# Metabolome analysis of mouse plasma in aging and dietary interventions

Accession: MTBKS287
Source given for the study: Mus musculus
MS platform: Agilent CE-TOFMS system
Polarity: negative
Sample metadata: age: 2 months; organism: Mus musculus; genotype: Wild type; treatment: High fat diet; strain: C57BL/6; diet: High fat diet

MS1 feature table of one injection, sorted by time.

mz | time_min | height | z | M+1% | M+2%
194.984 | 1.56 | 1.9e3 | - | - | -
61.436 | 1.56 | 1.8e3 | - | - | -
118.780 | 1.56 | 1.7e3 | - | - | -
61.605 | 1.56 | 1.6e3 | - | - | -
72.994 | 1.58 | 1.5e3 | - | - | -
122.036 | 1.59 | 2.6e3 | - | - | -
121.804 | 1.60 | 1.4e3 | - | - | -
120.409 | 1.61 | 4.3e3 | - | - | -
60.121 | 1.64 | 8.5e3 | - | - | -
119.885 | 1.64 | 8.1e3 | - | - | -
119.988 | 1.64 | 6.3e3 | - | - | -
94.018 | 1.64 | 3.7e3 | - | - | -
118.927 | 1.65 | 1.7e3 | - | - | -
118.160 | 1.66 | 1.9e3 | - | - | -
121.463 | 1.66 | 1.9e3 | - | - | -
121.662 | 1.66 | 1.6e3 | - | - | -
61.710 | 1.66 | 1.5e3 | - | - | -
118.413 | 1.67 | 1.9e3 | - | - | -
120.280 | 1.68 | 5.4e3 | - | - | -
123.988 | 1.68 | 2.5e3 | - | - | -
61.263 | 1.69 | 2.1e3 | - | - | -
118.299 | 1.69 | 2.0e3 | - | - | -
118.806 | 1.69 | 1.6e3 | - | - | -
58.865 | 1.70 | 4.3e3 | - | - | -
118.971 | 1.70 | 1.7e3 | - | - | -
60.537 | 1.71 | 3.7e3 | - | - | -
60.690 | 1.71 | 3.2e3 | - | - | -
92.632 | 1.71 | 1.5e3 | - | - | -
60.931 | 1.73 | 2.5e3 | - | - | -
118.071 | 1.73 | 1.9e3 | - | - | -
118.211 | 1.74 | 2.1e3 | - | - | -
61.345 | 1.74 | 2.0e3 | - | - | -
118.933 | 1.74 | 1.8e3 | - | - | -
121.714 | 1.74 | 1.6e3 | - | - | -
94.992 | 1.74 | 1.5e3 | - | - | -
122.036 | 1.77 | 2.9e3 | - | - | -
92.133 | 1.78 | 9.7e3 | - | - | -
121.881 | 1.78 | 1.4e3 | - | - | -
120.173 | 1.81 | 7.6e3 | - | - | -
60.338 | 1.81 | 5.2e3 | - | - | -
124.036 | 1.81 | 3.5e3 | - | - | -
122.041 | 1.81 | 2.7e3 | - | - | -
121.496 | 1.83 | 1.8e3 | - | - | -
61.126 | 1.84 | 2.6e3 | - | - | -
61.778 | 1.84 | 1.6e3 | - | - | -
58.909 | 1.85 | 4.1e3 | - | - | -
121.278 | 1.85 | 2.2e3 | - | - | -
89.021 | 1.85 | 1.4e3 | - | - | -
120.651 | 1.86 | 3.5e3 | - | - | -
92.133 | 1.88 | 9.8e3 | - | - | -
118.242 | 1.89 | 2.0e3 | - | - | -
121.471 | 1.89 | 1.7e3 | - | - | -
61.527 | 1.89 | 1.7e3 | - | - | -
60.184 | 1.90 | 6.7e3 | - | - | -
120.696 | 1.91 | 3.3e3 | - | - | -
118.388 | 1.91 | 2.0e3 | - | - | -
121.548 | 1.91 | 1.7e3 | - | - | -
77.996 | 1.93 | 4.5e3 | - | - | -
120.754 | 1.93 | 3.0e3 | - | - | -
120.984 | 1.93 | 2.3e3 | - | - | -
65.998 | 1.93 | 1.4e3 | - | - | -
60.166 | 1.94 | 6.8e3 | - | - | -
77.023 | 1.94 | 1.9e3 | - | - | -
118.742 | 1.94 | 1.7e3 | - | - | -
61.404 | 1.95 | 1.9e3 | - | - | -
61.701 | 1.96 | 1.6e3 | - | - | -
120.536 | 1.97 | 3.8e3 | - | - | -
60.609 | 1.97 | 3.5e3 | - | - | -
123.993 | 1.97 | 2.2e3 | - | - | -
120.990 | 1.98 | 2.7e3 | - | - | -
118.350 | 1.98 | 2.0e3 | - | - | -
61.349 | 1.98 | 1.9e3 | - | - | -
120.747 | 1.99 | 3.1e3 | - | - | -
60.944 | 1.99 | 2.5e3 | - | - | -
120.409 | 2.00 | 4.4e3 | - | - | -
118.590 | 2.00 | 2.1e3 | - | - | -
61.774 | 2.01 | 1.5e3 | - | - | -
96.973 | 2.03 | 1.6e3 | - | - | -
60.166 | 2.06 | 6.7e3 | - | - | -
60.695 | 2.06 | 3.2e3 | - | - | -
60.477 | 2.07 | 4.2e3 | - | - | -
120.913 | 2.07 | 2.6e3 | - | - | -
60.845 | 2.08 | 2.7e3 | - | - | -
61.162 | 2.09 | 2.4e3 | - | - | -
61.245 | 2.09 | 2.3e3 | - | - | -
121.573 | 2.10 | 1.7e3 | - | - | -
118.527 | 2.12 | 2.1e3 | - | - | -
92.147 | 2.13 | 1.0e4 | - | - | -
60.591 | 2.13 | 3.4e3 | - | - | -
92.314 | 2.13 | 3.2e3 | - | - | -
61.792 | 2.13 | 1.6e3 | - | - | -
89.027 | 2.13 | 1.6e3 | - | - | -
118.185 | 2.14 | 2.0e3 | - | - | -
118.895 | 2.14 | 1.6e3 | - | - | -
92.694 | 2.14 | 1.5e3 | - | - | -
60.256 | 2.15 | 5.9e3 | - | - | -
123.993 | 2.15 | 2.1e3 | - | - | -
120.779 | 2.16 | 2.9e3 | - | - | -
61.130 | 2.16 | 2.6e3 | - | - | -
60.963 | 2.16 | 2.4e3 | - | - | -
120.331 | 2.17 | 5.3e3 | - | - | -
58.856 | 2.17 | 4.2e3 | - | - | -
194.989 | 2.17 | 2.0e3 | - | - | -
118.850 | 2.17 | 1.7e3 | - | - | -
60.184 | 2.18 | 6.4e3 | - | - | -
120.281 | 2.19 | 5.3e3 | - | - | -
60.813 | 2.19 | 2.8e3 | - | - | -
61.190 | 2.19 | 2.3e3 | - | - | -
118.882 | 2.19 | 1.6e3 | - | - | -
137.043 | 2.20 | 2.5e3 | - | - | -
120.383 | 2.22 | 4.7e3 | - | - | -
60.559 | 2.22 | 4.0e3 | - | - | -
77.023 | 2.22 | 2.1e3 | - | - | -
121.534 | 2.22 | 1.7e3 | - | - | -
92.313 | 2.23 | 3.0e3 | - | - | -
61.313 | 2.23 | 2.1e3 | - | - | -
96.969 | 2.23 | 1.6e3 | - | - | -
92.133 | 2.24 | 9.9e3 | - | - | -
58.678 | 2.24 | 4.1e3 | - | - | -
92.190 | 2.26 | 4.5e3 | - | - | -
61.349 | 2.26 | 2.1e3 | - | - | -
61.893 | 2.28 | 1.4e3 | - | - | -
121.599 | 2.29 | 1.7e3 | - | - | -
58.910 | 2.30 | 4.0e3 | - | - | -
118.065 | 2.30 | 2.0e3 | - | - | -
118.895 | 2.30 | 1.7e3 | - | - | -
61.637 | 2.30 | 1.6e3 | - | - | -
58.758 | 2.32 | 4.1e3 | - | - | -
58.869 | 2.32 | 4.0e3 | - | - | -
121.535 | 2.32 | 1.7e3 | - | - | -
89.024 | 2.32 | 1.5e3 | - | - | -
60.405 | 2.33 | 4.4e3 | - | - | -
61.436 | 2.33 | 1.9e3 | - | - | -
61.801 | 2.33 | 1.5e3 | - | - | -
60.166 | 2.34 | 6.7e3 | - | - | -
120.562 | 2.34 | 3.7e3 | - | - | -
123.993 | 2.34 | 2.0e3 | - | - | -
121.727 | 2.34 | 1.5e3 | - | - | -
120.664 | 2.35 | 3.3e3 | - | - | -
118.318 | 2.35 | 1.9e3 | - | - | -
61.386 | 2.35 | 1.9e3 | - | - | -
59.927 | 2.36 | 7.7e3 | - | - | -
60.224 | 2.36 | 6.3e3 | - | - | -
58.615 | 2.36 | 3.8e3 | - | - | -
61.090 | 2.36 | 3.2e3 | - | - | -
121.175 | 2.36 | 2.6e3 | - | - | -
122.144 | 2.36 | 1.4e3 | - | - | -
58.491 | 2.37 | 2.0e3 | - | - | -
61.664 | 2.37 | 1.6e3 | - | - | -
60.184 | 2.38 | 6.4e3 | - | - | -
61.513 | 2.38 | 1.9e3 | - | - | -
117.984 | 2.38 | 1.7e3 | - | - | -
194.984 | 2.42 | 2.2e3 | - | - | -
123.989 | 2.43 | 2.2e3 | - | - | -
118.185 | 2.43 | 2.0e3 | - | - | -
92.638 | 2.43 | 1.5e3 | - | - | -
118.780 | 2.44 | 1.6e3 | - | - | -
77.024 | 2.44 | 1.4e3 | - | - | -
92.191 | 2.45 | 4.5e3 | - | - | -
118.692 | 2.47 | 1.8e3 | - | - | -
92.229 | 2.48 | 4.0e3 | - | - | -
60.881 | 2.48 | 2.5e3 | - | - | -
120.543 | 2.49 | 3.8e3 | - | - | -
92.291 | 2.49 | 3.2e3 | - | - | -
194.988 | 2.49 | 1.8e3 | - | - | -
60.401 | 2.50 | 4.5e3 | - | - | -
96.973 | 2.50 | 1.7e3 | - | - | -
61.664 | 2.50 | 1.6e3 | - | - | -
60.437 | 2.52 | 4.3e3 | - | - | -
92.447 | 2.52 | 2.2e3 | - | - | -
61.436 | 2.52 | 1.8e3 | - | - | -
61.500 | 2.53 | 1.6e3 | - | - | -
120.383 | 2.54 | 4.6e3 | - | - | -
58.793 | 2.54 | 4.3e3 | - | - | -
61.482 | 2.54 | 1.8e3 | - | - | -
60.184 | 2.55 | 6.7e3 | - | - | -
59.904 | 2.56 | 8.4e3 | - | - | -
120.472 | 2.56 | 4.0e3 | - | - | -
120.971 | 2.56 | 2.5e3 | - | - | -
60.121 | 2.57 | 8.8e3 | - | - | -
120.173 | 2.57 | 7.3e3 | - | - | -
60.234 | 2.58 | 6.1e3 | - | - | -
62.031 | 2.59 | 2.5e3 | - | - | -
60.881 | 2.61 | 2.6e3 | - | - | -
61.801 | 2.62 | 1.5e3 | - | - | -
60.528 | 2.64 | 3.9e3 | - | - | -
121.137 | 2.64 | 2.8e3 | - | - | -
123.993 | 2.64 | 2.4e3 | - | - | -
60.826 | 2.65 | 2.8e3 | - | - | -
118.622 | 2.65 | 1.7e3 | - | - | -
92.191 | 2.66 | 5.2e3 | - | - | -
121.380 | 2.66 | 2.0e3 | - | - | -
59.864 | 2.67 | 8.7e3 | - | - | -
58.838 | 2.67 | 4.2e3 | - | - | -
121.779 | 2.67 | 1.4e3 | - | - | -
58.971 | 2.68 | 4.3e3 | - | - | -
62.024 | 2.69 | 2.2e3 | - | - | -
60.274 | 2.71 | 5.6e3 | - | - | -
118.476 | 2.71 | 2.1e3 | - | - | -
61.755 | 2.71 | 1.5e3 | - | - | -
